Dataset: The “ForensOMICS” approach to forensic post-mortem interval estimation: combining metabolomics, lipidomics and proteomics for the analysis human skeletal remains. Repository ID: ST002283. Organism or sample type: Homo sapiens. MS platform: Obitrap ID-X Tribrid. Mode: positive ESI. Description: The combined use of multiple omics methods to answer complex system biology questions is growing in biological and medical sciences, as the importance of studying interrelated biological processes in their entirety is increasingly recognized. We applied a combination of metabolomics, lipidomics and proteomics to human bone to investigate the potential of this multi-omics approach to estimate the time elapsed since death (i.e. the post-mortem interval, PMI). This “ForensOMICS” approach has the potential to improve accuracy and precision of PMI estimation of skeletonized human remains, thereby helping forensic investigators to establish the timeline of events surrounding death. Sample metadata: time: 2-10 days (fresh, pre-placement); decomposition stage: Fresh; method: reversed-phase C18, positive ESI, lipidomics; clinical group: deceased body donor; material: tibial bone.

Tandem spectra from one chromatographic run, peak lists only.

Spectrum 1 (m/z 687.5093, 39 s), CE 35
540.225 | 27; 265.848 | 26; 177.113 | 43; 133.086 | 31; 89.060 | 100; 87.044 | 26; 83.997 | 25

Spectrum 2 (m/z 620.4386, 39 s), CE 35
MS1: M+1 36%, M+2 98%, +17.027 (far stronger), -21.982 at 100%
620.442 | 100; 603.414 | 20; 551.918 | 9; 521.816 | 9; 475.770 | 8; 461.908 | 9; 306.958 | 9; 277.217 | 29; 233.189 | 14; 226.787 | 8; 165.092 | 10; 165.029 | 9; 133.086 | 26; 89.060 | 25

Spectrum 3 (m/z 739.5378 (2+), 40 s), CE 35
860.404 | 14; 650.747 | 14; 534.148 | 14; 436.014 | 12; 374.780 | 13; 368.633 | 13; 357.155 | 13; 289.502 | 12; 261.606 | 12; 219.892 | 14; 173.467 | 26; 173.458 | 100; 162.441 | 12; 150.383 | 13

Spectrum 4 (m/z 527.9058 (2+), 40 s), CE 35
1012.967 | 11; 916.570 | 9; 595.673 | 9; 549.001 | 10; 524.365 | 8; 477.613 | 8; 173.467 | 16; 173.458 | 100; 155.952 | 7; 146.432 | 7; 137.749 | 6; 133.762 | 7; 133.086 | 16; 124.015 | 6

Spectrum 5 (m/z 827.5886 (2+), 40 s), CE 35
1650.930 | 19; 1525.963 | 18; 1189.431 | 17; 732.075 | 16; 685.094 | 16; 575.955 | 16; 173.467 | 18; 173.458 | 100; 147.393 | 16; 147.374 | 20; 147.365 | 29; 147.354 | 50; 147.346 | 18; 147.336 | 13

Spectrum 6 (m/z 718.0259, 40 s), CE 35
504.313 | 20; 503.312 | 16; 488.114 | 18; 478.366 | 16; 474.280 | 16; 410.987 | 18; 381.422 | 17; 254.275 | 18; 177.113 | 23; 156.062 | 16; 133.087 | 68; 103.040 | 19; 89.060 | 100

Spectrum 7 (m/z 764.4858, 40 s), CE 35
543.568 | 92; 500.801 | 99; 392.694 | 90; 370.797 | 100; 323.178 | 89; 176.859 | 70; 147.942 | 74; 114.107 | 58; 89.060 | 51

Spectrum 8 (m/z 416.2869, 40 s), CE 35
370.952 | 79; 252.747 | 64; 133.086 | 82; 127.104 | 60; 89.060 | 100; 66.929 | 66

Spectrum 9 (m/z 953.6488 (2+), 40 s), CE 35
1657.868 | 17; 1433.031 | 17; 1312.713 | 15; 969.503 | 15; 945.391 | 18; 876.500 | 15; 523.725 | 16; 444.865 | 15; 340.108 | 15; 316.630 | 16; 274.808 | 15; 177.282 | 16; 177.174 | 15; 173.462 | 100

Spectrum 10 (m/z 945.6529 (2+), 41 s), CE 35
1717.855 | 11; 1622.707 | 12; 1615.037 | 12; 1448.785 | 12; 939.358 | 12; 766.880 | 12; 674.055 | 12; 552.813 | 12; 533.859 | 11; 501.742 | 13; 294.692 | 11; 286.801 | 12; 173.468 | 20; 173.459 | 100

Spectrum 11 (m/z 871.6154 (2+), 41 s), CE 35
1249.024 | 13; 1128.297 | 13; 1004.758 | 13; 865.326 | 13; 640.791 | 13; 593.626 | 12; 545.668 | 12; 484.382 | 13; 482.150 | 14; 470.542 | 11; 446.159 | 12; 412.270 | 13; 314.951 | 11; 173.462 | 100

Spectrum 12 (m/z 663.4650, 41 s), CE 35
663.465 | 100; 607.390 | 23; 588.828 | 7; 551.329 | 16; 495.266 | 40; 439.203 | 20; 383.142 | 17; 327.078 | 10; 304.066 | 6; 254.743 | 6; 191.202 | 6; 166.883 | 6; 156.807 | 6; 130.060 | 6

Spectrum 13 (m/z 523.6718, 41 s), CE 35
419.668 | 71; 411.700 | 63; 311.066 | 69; 177.112 | 74; 169.040 | 61; 154.982 | 56; 154.184 | 58; 133.086 | 90; 123.973 | 62; 89.060 | 100; 83.006 | 67; 82.915 | 56

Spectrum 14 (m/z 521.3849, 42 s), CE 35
319.229 | 46; 310.096 | 46; 244.031 | 47; 133.086 | 56; 89.060 | 100

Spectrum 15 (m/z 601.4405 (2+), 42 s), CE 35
941.616 | 12; 606.216 | 12; 567.135 | 11; 556.714 | 13; 500.085 | 12; 458.664 | 14; 417.260 | 13; 296.508 | 13; 216.011 | 10; 177.112 | 20; 173.461 | 100; 143.723 | 10; 134.089 | 11; 133.086 | 37

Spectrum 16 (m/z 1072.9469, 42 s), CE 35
811.498 | 83; 494.900 | 100; 209.262 | 76; 194.043 | 71; 190.218 | 66; 139.092 | 60; 126.947 | 54; 114.110 | 52

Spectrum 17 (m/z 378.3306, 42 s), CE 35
367.737 | 40; 333.298 | 53; 322.293 | 44; 311.055 | 40; 151.097 | 100; 139.176 | 39; 125.895 | 42; 97.025 | 38; 89.060 | 58; 71.085 | 52

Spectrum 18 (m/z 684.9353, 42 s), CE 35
646.284 | 58; 622.856 | 52; 510.916 | 60; 269.819 | 48; 260.736 | 56; 216.106 | 54; 185.929 | 55; 133.086 | 65; 92.078 | 50; 89.060 | 100; 87.044 | 50

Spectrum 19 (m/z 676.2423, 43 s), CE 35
585.347 | 61; 578.981 | 57; 399.923 | 51; 228.847 | 52; 223.934 | 56; 89.060 | 100

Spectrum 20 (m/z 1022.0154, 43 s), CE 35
660.334 | 100; 205.124 | 82; 199.146 | 77; 184.214 | 84; 178.144 | 78; 106.973 | 59

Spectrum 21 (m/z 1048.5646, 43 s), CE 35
1019.735 | 92; 974.094 | 100; 697.652 | 92; 590.140 | 90; 555.591 | 98; 221.805 | 77; 210.818 | 80; 150.919 | 67; 135.142 | 66

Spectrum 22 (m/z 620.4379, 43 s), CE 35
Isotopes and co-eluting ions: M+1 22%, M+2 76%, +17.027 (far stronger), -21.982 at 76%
620.442 | 100; 603.410 | 34; 549.224 | 9; 357.268 | 10; 329.052 | 9; 277.217 | 22; 274.056 | 10; 233.190 | 20; 177.112 | 12; 165.091 | 12; 133.086 | 26; 129.133 | 10; 89.060 | 36

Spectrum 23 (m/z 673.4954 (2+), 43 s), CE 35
1304.721 | 11; 1301.936 | 22; 1300.927 | 22; 1089.428 | 13; 943.468 | 10; 589.664 | 10; 540.886 | 11; 460.284 | 25; 295.859 | 11; 241.217 | 12; 177.112 | 19; 173.463 | 100; 173.454 | 20; 133.086 | 36

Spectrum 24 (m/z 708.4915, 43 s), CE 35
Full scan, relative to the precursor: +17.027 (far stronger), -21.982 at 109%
708.500 | 100; 663.458 | 25; 607.395 | 22; 551.332 | 16; 496.323 | 10; 495.270 | 26; 439.206 | 17; 383.143 | 19; 355.748 | 10; 277.217 | 15; 237.116 | 10; 227.202 | 22; 133.087 | 24; 89.060 | 27

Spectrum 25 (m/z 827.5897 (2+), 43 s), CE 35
968.096 | 11; 674.897 | 11; 645.759 | 10; 513.913 | 11; 412.842 | 10; 398.879 | 10; 276.658 | 9; 272.985 | 9; 239.102 | 9; 230.710 | 10; 212.717 | 9; 190.158 | 9; 173.461 | 100; 157.296 | 10

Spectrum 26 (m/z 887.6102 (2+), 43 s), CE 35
1717.660 | 21; 1704.980 | 16; 1693.977 | 17; 1272.431 | 16; 900.527 | 14; 672.423 | 17; 429.510 | 14; 373.037 | 15; 282.138 | 13; 271.991 | 14; 190.556 | 13; 173.464 | 100; 173.455 | 37; 155.276 | 12

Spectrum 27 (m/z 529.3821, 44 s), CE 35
462.715 | 39; 399.465 | 37; 192.087 | 39; 133.086 | 59; 117.091 | 42; 89.060 | 100; 72.997 | 37

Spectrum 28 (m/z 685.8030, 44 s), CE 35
652.324 | 31; 626.968 | 35; 538.267 | 32; 352.027 | 31; 261.269 | 33; 223.967 | 28; 220.220 | 33; 178.191 | 31; 133.086 | 69; 127.065 | 32; 89.060 | 100

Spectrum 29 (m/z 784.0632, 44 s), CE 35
503.481 | 97; 380.759 | 100; 172.030 | 90; 170.868 | 74; 107.095 | 63; 98.096 | 56; 89.060 | 80

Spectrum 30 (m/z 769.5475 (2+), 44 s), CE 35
1416.132 | 10; 913.871 | 9; 769.545 | 14; 738.371 | 9; 635.397 | 10; 429.550 | 9; 288.643 | 9; 265.166 | 9; 247.852 | 9; 221.138 | 18; 199.125 | 12; 177.112 | 44; 173.462 | 100; 133.086 | 68

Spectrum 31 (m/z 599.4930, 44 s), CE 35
599.497 | 47; 424.411 | 40; 349.677 | 34; 339.988 | 34; 318.241 | 42; 274.195 | 38; 187.144 | 36; 177.112 | 44; 172.059 | 35; 170.956 | 39; 170.948 | 36; 133.086 | 52; 89.060 | 100; 87.044 | 41

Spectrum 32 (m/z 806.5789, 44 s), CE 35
768.708 | 71; 434.964 | 57; 422.398 | 56; 376.848 | 56; 353.174 | 63; 260.923 | 52; 215.048 | 47; 191.185 | 60; 177.111 | 56; 161.932 | 44; 139.103 | 39; 137.830 | 44; 133.086 | 100; 89.060 | 58

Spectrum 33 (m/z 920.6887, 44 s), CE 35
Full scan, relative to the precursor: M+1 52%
917.926 | 80; 530.901 | 100; 395.982 | 85; 380.896 | 86; 320.280 | 83; 214.929 | 73; 203.096 | 74; 137.047 | 69; 133.086 | 75; 121.874 | 52; 116.157 | 61; 113.847 | 62; 99.923 | 45

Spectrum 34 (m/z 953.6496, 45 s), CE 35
454.187 | 91; 451.017 | 100; 352.111 | 95; 333.108 | 95; 230.891 | 84; 180.226 | 70; 172.012 | 66; 133.086 | 69; 111.887 | 68; 102.883 | 55; 100.918 | 47

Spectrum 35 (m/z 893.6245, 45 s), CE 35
628.656 | 84; 598.363 | 86; 586.836 | 100; 486.396 | 98; 419.856 | 91; 346.732 | 88; 309.839 | 80; 220.021 | 75; 153.816 | 71; 152.839 | 66; 129.011 | 74; 126.038 | 61; 92.872 | 35

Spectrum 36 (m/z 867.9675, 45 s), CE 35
765.593 | 87; 731.895 | 100; 386.204 | 80; 281.828 | 76; 271.801 | 80; 265.873 | 74; 246.978 | 73; 223.877 | 71; 168.175 | 67; 126.888 | 71; 121.072 | 51; 101.105 | 57

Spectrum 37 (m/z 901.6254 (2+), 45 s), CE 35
1696.375 | 9; 1112.395 | 10; 1031.507 | 10; 1028.389 | 9; 907.828 | 10; 582.925 | 10; 529.279 | 9; 516.323 | 9; 497.159 | 9; 401.699 | 9; 294.128 | 9; 256.472 | 8; 173.467 | 37; 173.457 | 100

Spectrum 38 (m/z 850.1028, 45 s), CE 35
438.443 | 100; 399.775 | 82; 263.802 | 79; 217.796 | 70; 183.170 | 69; 133.086 | 95; 89.060 | 59

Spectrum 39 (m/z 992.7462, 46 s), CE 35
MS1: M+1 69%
977.729 | 100; 750.902 | 83; 565.825 | 91; 345.868 | 75; 315.147 | 86; 257.150 | 78; 230.052 | 77; 188.088 | 65; 158.834 | 61; 116.041 | 49

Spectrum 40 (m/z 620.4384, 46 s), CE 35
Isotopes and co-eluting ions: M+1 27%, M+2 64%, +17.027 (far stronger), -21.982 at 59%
620.442 | 100; 603.411 | 36; 499.716 | 12; 463.688 | 14; 398.237 | 12; 334.321 | 11; 324.871 | 14; 308.044 | 12; 286.324 | 11; 277.216 | 31; 233.190 | 13; 185.959 | 11; 133.086 | 26; 89.060 | 25

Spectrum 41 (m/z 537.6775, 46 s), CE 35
493.018 | 79; 243.145 | 63; 183.908 | 55; 89.060 | 100; 87.959 | 58

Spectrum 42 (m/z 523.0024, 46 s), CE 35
459.829 | 57; 443.123 | 68; 344.924 | 55; 276.940 | 62; 217.883 | 60; 217.800 | 61; 133.086 | 66; 113.008 | 56; 89.060 | 100

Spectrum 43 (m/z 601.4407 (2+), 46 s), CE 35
788.868 | 18; 780.314 | 18; 654.742 | 16; 505.407 | 16; 381.947 | 16; 247.513 | 16; 177.112 | 27; 173.458 | 100; 147.377 | 15; 147.367 | 25; 147.357 | 48; 147.347 | 21; 133.091 | 18; 133.086 | 75

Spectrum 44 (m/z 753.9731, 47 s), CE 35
400.031 | 81; 332.373 | 77; 207.960 | 68; 196.138 | 69; 173.044 | 63; 163.826 | 64; 160.207 | 73; 133.086 | 100; 105.887 | 42; 89.059 | 98

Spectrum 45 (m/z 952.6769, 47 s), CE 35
776.932 | 81; 728.473 | 100; 686.393 | 64; 654.499 | 72; 648.581 | 68; 374.324 | 68; 221.208 | 59; 172.201 | 60; 133.918 | 53; 127.872 | 42; 115.885 | 44; 114.012 | 44; 98.956 | 30

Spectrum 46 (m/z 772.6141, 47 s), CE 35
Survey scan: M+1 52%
577.364 | 55; 263.825 | 52; 197.119 | 46; 177.113 | 62; 172.834 | 52; 161.946 | 50; 133.086 | 100; 112.869 | 35; 105.041 | 31; 89.060 | 77

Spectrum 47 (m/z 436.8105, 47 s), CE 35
393.302 | 33; 368.824 | 48; 340.839 | 59; 295.991 | 34; 241.181 | 32; 232.908 | 62; 195.123 | 62; 164.921 | 100; 149.024 | 32; 133.086 | 44; 102.008 | 34; 92.045 | 33; 89.059 | 35; 71.086 | 44

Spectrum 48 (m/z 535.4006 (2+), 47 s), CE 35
1036.348 | 9; 475.991 | 9; 408.665 | 10; 302.013 | 8; 297.238 | 8; 279.596 | 10; 245.878 | 8; 226.966 | 10; 225.258 | 9; 177.112 | 19; 173.463 | 100; 158.392 | 9; 139.413 | 9; 133.086 | 50

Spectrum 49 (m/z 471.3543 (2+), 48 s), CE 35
576.500 | 14; 446.935 | 14; 438.045 | 12; 359.211 | 12; 341.492 | 13; 322.289 | 13; 312.170 | 14; 264.760 | 13; 223.034 | 11; 186.352 | 11; 182.845 | 11; 173.462 | 100; 155.942 | 12; 133.086 | 15

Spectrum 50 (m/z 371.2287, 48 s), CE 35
318.761 | 42; 313.168 | 36; 216.882 | 36; 164.921 | 40; 151.022 | 40; 147.065 | 73; 129.054 | 100; 111.044 | 57; 84.898 | 38; 76.877 | 35

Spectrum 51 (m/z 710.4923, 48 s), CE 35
639.998 | 35; 555.843 | 35; 505.958 | 34; 461.255 | 41; 339.278 | 39; 288.162 | 35; 210.226 | 33; 161.013 | 35; 160.937 | 39; 133.087 | 54; 96.053 | 40; 91.871 | 33; 89.060 | 100; 83.897 | 33

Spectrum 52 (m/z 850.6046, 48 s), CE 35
671.896 | 100; 632.916 | 94; 209.066 | 78; 133.086 | 85; 130.874 | 63; 89.060 | 90

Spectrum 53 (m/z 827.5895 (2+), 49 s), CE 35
1609.110 | 24; 666.221 | 15; 447.537 | 12; 337.705 | 15; 283.940 | 13; 204.436 | 13; 203.177 | 13; 173.460 | 100; 147.876 | 11; 147.371 | 13; 147.361 | 42; 147.352 | 22; 147.342 | 16; 147.332 | 14

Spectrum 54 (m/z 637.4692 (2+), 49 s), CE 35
859.483 | 13; 813.848 | 13; 625.181 | 13; 308.670 | 14; 304.450 | 11; 286.729 | 12; 276.935 | 14; 231.730 | 12; 224.540 | 11; 195.219 | 12; 193.062 | 12; 173.460 | 100; 139.594 | 10; 133.086 | 16

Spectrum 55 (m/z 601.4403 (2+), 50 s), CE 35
1114.316 | 11; 970.498 | 10; 641.685 | 11; 550.901 | 10; 538.791 | 10; 332.957 | 10; 233.718 | 9; 178.115 | 9; 177.112 | 9; 173.464 | 100; 173.455 | 39; 151.853 | 9; 133.086 | 22; 117.091 | 11

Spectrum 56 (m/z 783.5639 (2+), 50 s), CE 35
1522.057 | 18; 857.078 | 8; 463.184 | 8; 453.109 | 8; 366.472 | 8; 349.291 | 9; 296.559 | 8; 209.323 | 9; 180.510 | 8; 173.460 | 100; 168.348 | 7; 151.745 | 7; 141.456 | 8; 133.086 | 8

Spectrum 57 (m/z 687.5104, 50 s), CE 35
505.170 | 32; 478.709 | 31; 470.317 | 29; 422.978 | 28; 365.154 | 27; 333.836 | 32; 177.112 | 44; 165.901 | 32; 133.086 | 68; 107.978 | 26; 89.060 | 100

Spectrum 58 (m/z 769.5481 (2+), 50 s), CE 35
1212.881 | 9; 1197.055 | 9; 769.544 | 25; 761.537 | 16; 441.268 | 9; 385.369 | 15; 342.346 | 9; 341.342 | 15; 265.164 | 8; 221.139 | 31; 199.125 | 11; 177.112 | 54; 173.460 | 94; 133.086 | 100

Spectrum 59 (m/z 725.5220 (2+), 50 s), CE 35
547.528 | 8; 472.506 | 8; 391.546 | 8; 385.368 | 8; 357.667 | 8; 341.342 | 10; 316.512 | 8; 295.806 | 8; 237.343 | 7; 231.385 | 8; 221.138 | 7; 177.112 | 27; 173.461 | 100; 133.086 | 49

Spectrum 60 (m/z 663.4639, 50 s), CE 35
663.465 | 100; 607.391 | 29; 551.328 | 19; 550.760 | 8; 495.267 | 52; 490.529 | 8; 439.204 | 28; 383.142 | 23; 366.778 | 11; 327.078 | 13; 323.668 | 9; 163.076 | 8; 130.042 | 8; 114.023 | 8

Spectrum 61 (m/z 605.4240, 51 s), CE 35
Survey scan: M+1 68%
605.424 | 100; 561.411 | 10; 540.345 | 10; 235.156 | 9

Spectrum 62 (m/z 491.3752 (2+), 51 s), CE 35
937.700 | 19; 531.861 | 16; 517.374 | 20; 493.315 | 23; 418.464 | 16; 288.921 | 38; 225.407 | 16; 199.125 | 16; 175.650 | 14; 173.467 | 25; 173.458 | 100; 167.238 | 15; 154.385 | 15; 133.086 | 33

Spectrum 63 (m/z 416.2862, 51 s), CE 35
371.228 | 89; 303.014 | 81; 281.010 | 73; 209.823 | 81; 133.086 | 100; 119.036 | 67; 90.875 | 66; 89.060 | 77; 84.907 | 68; 67.889 | 74

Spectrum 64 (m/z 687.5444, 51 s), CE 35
687.546 | 100; 551.515 | 47; 352.214 | 37; 208.128 | 46; 163.900 | 40; 133.903 | 41; 133.086 | 85; 129.079 | 50; 117.950 | 38; 109.951 | 40; 103.039 | 54; 89.060 | 90; 87.099 | 43

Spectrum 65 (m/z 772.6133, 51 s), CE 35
647.977 | 74; 368.324 | 69; 353.229 | 68; 336.343 | 68; 171.061 | 49; 147.065 | 51; 133.086 | 100; 89.060 | 44; 87.044 | 39

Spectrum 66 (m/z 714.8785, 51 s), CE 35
440.684 | 73; 432.192 | 81; 133.086 | 78; 127.111 | 73; 89.060 | 100

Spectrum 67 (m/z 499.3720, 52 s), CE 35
459.957 | 50; 426.279 | 53; 422.208 | 52; 362.867 | 68; 354.292 | 52; 304.767 | 49; 301.874 | 51; 294.878 | 84; 247.895 | 52; 164.921 | 100; 151.882 | 52; 105.070 | 52; 89.060 | 90; 71.981 | 53

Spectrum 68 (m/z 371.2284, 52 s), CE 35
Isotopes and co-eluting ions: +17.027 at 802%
302.194 | 74; 268.263 | 83; 262.957 | 71; 259.082 | 66; 164.921 | 69; 147.065 | 100; 129.055 | 60; 123.014 | 68; 114.930 | 76; 111.044 | 82; 89.060 | 68; 71.086 | 65

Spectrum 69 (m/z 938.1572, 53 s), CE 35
600.249 | 95; 577.401 | 93; 513.557 | 84; 385.697 | 84; 380.177 | 95; 327.007 | 100; 190.920 | 74; 136.059 | 57

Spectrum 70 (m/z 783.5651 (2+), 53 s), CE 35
1522.064 | 14; 1521.061 | 10; 885.466 | 11; 660.880 | 10; 361.213 | 9; 346.861 | 8; 245.669 | 9; 191.178 | 9; 182.620 | 7; 173.461 | 100; 158.291 | 6; 148.468 | 6; 145.171 | 6

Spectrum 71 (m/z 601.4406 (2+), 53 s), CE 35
993.781 | 12; 715.747 | 12; 570.784 | 10; 416.258 | 10; 403.254 | 10; 221.138 | 18; 212.107 | 9; 179.505 | 8; 177.112 | 20; 173.467 | 23; 173.458 | 100; 134.089 | 8; 133.086 | 30; 128.698 | 8

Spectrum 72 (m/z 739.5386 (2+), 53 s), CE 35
1088.747 | 16; 1035.405 | 16; 963.076 | 17; 746.589 | 15; 412.289 | 15; 385.591 | 16; 270.372 | 15; 266.359 | 16; 244.068 | 16; 173.463 | 100; 147.376 | 22; 147.368 | 29; 147.357 | 54; 147.348 | 22

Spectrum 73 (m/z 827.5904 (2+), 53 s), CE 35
1609.103 | 11; 1107.853 | 8; 1082.477 | 9; 572.735 | 8; 412.076 | 8; 405.595 | 9; 320.729 | 8; 216.595 | 6; 185.109 | 6; 173.464 | 100; 173.455 | 34; 143.394 | 7

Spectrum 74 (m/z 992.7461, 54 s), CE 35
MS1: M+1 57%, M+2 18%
768.709 | 100; 421.783 | 86; 310.759 | 87; 303.274 | 88; 293.704 | 76; 162.878 | 70; 133.086 | 74; 115.854 | 54; 105.961 | 53

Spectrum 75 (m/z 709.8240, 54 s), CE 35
552.326 | 32; 311.835 | 34; 297.226 | 34; 177.113 | 35; 133.086 | 77; 115.875 | 31; 113.060 | 31; 89.060 | 100

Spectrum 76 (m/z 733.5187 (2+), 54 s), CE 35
1079.484 | 16; 1066.708 | 14; 399.841 | 14; 212.892 | 12; 192.665 | 13; 177.112 | 13; 173.462 | 100; 147.376 | 16; 147.366 | 23; 147.357 | 40; 147.347 | 17; 147.337 | 12; 147.329 | 11; 133.086 | 22

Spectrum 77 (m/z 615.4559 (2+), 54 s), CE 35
802.310 | 13; 628.764 | 16; 549.557 | 14; 331.893 | 14; 285.297 | 14; 283.408 | 13; 211.266 | 11; 177.112 | 13; 173.465 | 100; 173.455 | 46; 159.333 | 11; 152.770 | 11; 133.086 | 16; 132.829 | 11

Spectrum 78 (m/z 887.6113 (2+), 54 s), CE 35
1773.603 | 7; 895.326 | 8; 852.214 | 8; 629.096 | 7; 629.043 | 8; 523.227 | 8; 485.665 | 7; 461.525 | 7; 441.129 | 7; 369.263 | 7; 238.107 | 7; 183.715 | 7; 174.760 | 6; 173.462 | 100

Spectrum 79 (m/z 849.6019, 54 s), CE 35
595.565 | 80; 572.266 | 83; 546.683 | 100; 371.987 | 84; 320.925 | 87; 306.929 | 80; 258.775 | 77; 209.891 | 72; 207.025 | 66; 169.829 | 67; 144.183 | 84; 133.086 | 88; 121.831 | 61; 117.835 | 59

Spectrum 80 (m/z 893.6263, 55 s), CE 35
847.755 | 98; 793.904 | 86; 714.789 | 83; 635.411 | 84; 556.087 | 88; 456.674 | 100; 208.769 | 80; 200.824 | 74

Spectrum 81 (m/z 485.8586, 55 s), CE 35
406.226 | 34; 267.913 | 29; 223.121 | 31; 177.800 | 32; 133.086 | 64; 128.112 | 29; 100.076 | 29; 89.060 | 100; 74.062 | 29; 71.085 | 37; 68.041 | 29

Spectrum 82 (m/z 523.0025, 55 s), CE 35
366.867 | 47; 360.975 | 46; 297.971 | 50; 280.037 | 57; 143.909 | 46; 133.086 | 63; 121.109 | 46; 102.866 | 48; 95.868 | 48; 89.060 | 100; 77.106 | 50

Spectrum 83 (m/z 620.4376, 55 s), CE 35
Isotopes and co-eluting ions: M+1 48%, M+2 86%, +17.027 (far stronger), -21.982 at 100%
620.442 | 100; 603.411 | 48; 581.881 | 16; 575.028 | 15; 405.018 | 13; 387.868 | 15; 321.244 | 16; 277.216 | 32; 233.190 | 18; 206.256 | 14; 164.921 | 17; 133.086 | 31; 121.065 | 21; 89.060 | 39

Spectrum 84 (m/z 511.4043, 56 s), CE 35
466.383 | 60; 324.378 | 40; 305.082 | 35; 245.043 | 31; 232.915 | 36; 199.847 | 31; 164.921 | 40; 159.120 | 38; 136.878 | 39; 117.997 | 39; 89.060 | 100

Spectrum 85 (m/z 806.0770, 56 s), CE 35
787.531 | 82; 518.254 | 72; 225.987 | 84; 206.052 | 71; 133.086 | 93; 116.093 | 51; 109.931 | 49; 108.860 | 47; 97.059 | 41; 96.126 | 51; 89.059 | 100

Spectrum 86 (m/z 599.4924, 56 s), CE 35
599.494 | 100; 532.549 | 36; 392.690 | 30; 363.656 | 31; 180.989 | 32; 133.086 | 70; 112.914 | 32; 91.023 | 33; 89.060 | 76; 87.044 | 45

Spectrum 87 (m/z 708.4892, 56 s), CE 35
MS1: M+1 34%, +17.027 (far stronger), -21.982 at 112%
708.498 | 100; 691.469 | 46; 663.461 | 67; 640.491 | 21; 607.397 | 48; 551.335 | 47; 495.272 | 56; 439.206 | 32; 383.144 | 27; 277.218 | 26; 227.202 | 26; 138.102 | 20; 133.087 | 27; 87.044 | 20

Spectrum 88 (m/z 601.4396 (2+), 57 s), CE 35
922.670 | 16; 768.395 | 15; 580.822 | 18; 417.260 | 31; 351.909 | 15; 342.209 | 14; 222.789 | 15; 222.141 | 19; 221.139 | 15; 177.112 | 25; 173.466 | 85; 173.456 | 100; 134.089 | 17; 133.086 | 44

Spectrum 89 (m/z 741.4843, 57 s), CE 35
560.344 | 96; 518.339 | 92; 503.178 | 97; 462.431 | 85; 453.394 | 100; 240.125 | 84; 195.779 | 85; 191.186 | 82; 113.056 | 60; 92.938 | 48

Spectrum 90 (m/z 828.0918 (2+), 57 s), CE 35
1336.544 | 8; 1208.198 | 9; 726.020 | 9; 459.192 | 8; 357.296 | 7; 323.775 | 7; 289.747 | 7; 233.294 | 7; 231.084 | 6; 180.569 | 6; 173.459 | 100

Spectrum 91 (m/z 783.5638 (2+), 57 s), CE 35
1566.049 | 9; 1522.036 | 14; 1521.061 | 12; 880.110 | 9; 337.733 | 10; 318.517 | 10; 253.166 | 8; 220.831 | 9; 180.672 | 8; 179.298 | 8; 173.461 | 100; 166.227 | 7; 134.718 | 7; 133.086 | 10
